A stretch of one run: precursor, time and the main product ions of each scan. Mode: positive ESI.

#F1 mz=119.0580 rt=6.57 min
major (10-100%): m/z 59.073	77.037	79.016	82.052	91.056	92.048
minor (0-10%): m/z 61.010	78.040	92.063	93.068

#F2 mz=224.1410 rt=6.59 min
major (10-100%): m/z 93.071	101.950	121.066	165.056
minor (0-10%): m/z 58.066	79.055	91.055	100.113	119.050	166.058

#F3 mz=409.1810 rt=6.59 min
major (10-100%): m/z 173.129	177.129	181.103	184.070	231.043	264.176	301.135	313.219	339.223	371.164

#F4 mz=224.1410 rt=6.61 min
major (10-100%): m/z 93.070	101.950	121.064	165.055	166.061
minor (0-10%): m/z 79.055	91.057	100.112	143.121	182.961

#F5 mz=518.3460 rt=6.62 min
major (10-100%): m/z 104.108	184.074	500.312
minor (0-10%): m/z 86.097	105.112	185.076	258.111	335.253	501.320

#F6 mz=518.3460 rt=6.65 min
major (10-100%): m/z 104.108	184.074	500.316
minor (0-10%): m/z 135.119	185.078	189.163	369.191	489.356	501.307	501.366

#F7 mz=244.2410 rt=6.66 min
major (10-100%): m/z 62.059	62.066	71.087	81.069	95.085	124.086	125.091	133.052	183.176	227.200

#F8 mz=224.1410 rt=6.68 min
major (10-100%): m/z 93.070	101.951	121.065	165.055
minor (0-10%): m/z 79.055	100.112	119.049	137.966	142.977	166.061

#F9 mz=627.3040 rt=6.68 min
major (10-100%): m/z 205.154	283.149	384.176	413.095	424.667	455.354	549.784	583.425	612.361	619.745

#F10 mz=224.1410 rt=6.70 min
major (10-100%): m/z 93.070	101.951	121.065	165.055	166.059
minor (0-10%): m/z 58.064	79.057	100.111	119.048	142.977

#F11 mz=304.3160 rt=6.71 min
major (10-100%): m/z 91.054	139.037	212.239	213.238	213.251
minor (0-10%): m/z 92.064	151.034	179.975	263.208	289.207

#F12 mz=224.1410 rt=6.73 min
major (10-100%): m/z 93.071	101.950	121.066	165.055
minor (0-10%): m/z 60.081	79.054	91.056	100.114	137.965	166.059

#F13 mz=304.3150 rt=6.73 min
major (10-100%): m/z 91.055	139.039	212.238	213.242
minor (0-10%): m/z 92.057	287.253

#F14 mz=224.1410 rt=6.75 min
major (10-100%): m/z 93.069	101.950	121.065	165.056
minor (0-10%): m/z 58.065	79.057	91.056	119.050	142.977	166.057

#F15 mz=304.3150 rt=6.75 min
major (10-100%): m/z 91.055	139.039	212.237	213.242
minor (0-10%): m/z 155.043	194.962	213.231	222.129

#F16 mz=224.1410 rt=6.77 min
major (10-100%): m/z 93.071	101.951	121.065	165.056	166.060
minor (0-10%): m/z 58.066	60.081	79.055	100.114	142.978

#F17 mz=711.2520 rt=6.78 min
major (10-100%): m/z 89.058	131.051	184.079	379.155	392.141	497.066	625.161	659.129	674.392
minor (0-10%): m/z 503.670

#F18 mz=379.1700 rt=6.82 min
major (10-100%): m/z 337.105	338.107
minor (0-10%): m/z 259.101	339.111

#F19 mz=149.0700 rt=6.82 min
major (10-100%): m/z 105.034
minor (0-10%): m/z 77.039	88.004	106.037	115.965

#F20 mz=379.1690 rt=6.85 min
major (10-100%): m/z 79.051	93.067	109.103	201.054	255.221	277.189	333.136	337.107	338.108	361.251

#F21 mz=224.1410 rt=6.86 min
major (10-100%): m/z 79.056	93.070	101.950	121.066	165.056	166.059
minor (0-10%): m/z 94.073	100.113	142.976	182.965

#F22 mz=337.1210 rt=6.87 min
major (10-100%): m/z 91.055	125.021	171.216	249.189	251.171	263.196	277.171	279.160	293.232	329.184

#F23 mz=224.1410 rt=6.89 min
major (10-100%): m/z 93.071	101.950	121.066	165.056
minor (0-10%): m/z 79.054	91.054	122.067	166.057	167.061	182.965

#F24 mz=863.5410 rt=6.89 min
major (10-100%): m/z 184.069	184.079	505.358	530.766	603.442	762.446	807.446	835.433	844.542	846.557

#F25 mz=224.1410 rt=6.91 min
major (10-100%): m/z 93.070	101.951	121.065	165.055
minor (0-10%): m/z 58.065	79.055	138.971	142.977	166.059	182.964

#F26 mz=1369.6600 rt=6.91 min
major (10-100%): m/z 621.037	625.161	626.155	626.182	767.429	767.458	768.431	768.462
minor (0-10%): m/z 769.443	1138.030

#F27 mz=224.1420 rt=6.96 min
major (10-100%): m/z 79.054	93.070	101.950	121.065	165.055	166.060
minor (0-10%): m/z 58.063	99.970	119.048	207.032

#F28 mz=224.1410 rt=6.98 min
major (10-100%): m/z 79.056	93.070	101.952	119.050	121.065	165.055	166.059
minor (0-10%): m/z 94.071	99.970	122.068

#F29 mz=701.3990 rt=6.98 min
major (10-100%): m/z 184.072	245.136	317.206	505.354	519.332	521.346	543.362	661.398	661.440	686.440

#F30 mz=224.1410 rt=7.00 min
major (10-100%): m/z 93.070	101.950	121.066	165.055
minor (0-10%): m/z 60.080	79.053	91.054	119.050	142.977	166.060

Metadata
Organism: Camellia sinensis
Material: green tea
Project: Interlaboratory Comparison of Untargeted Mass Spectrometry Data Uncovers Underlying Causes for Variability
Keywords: natural products, green tea, comparison
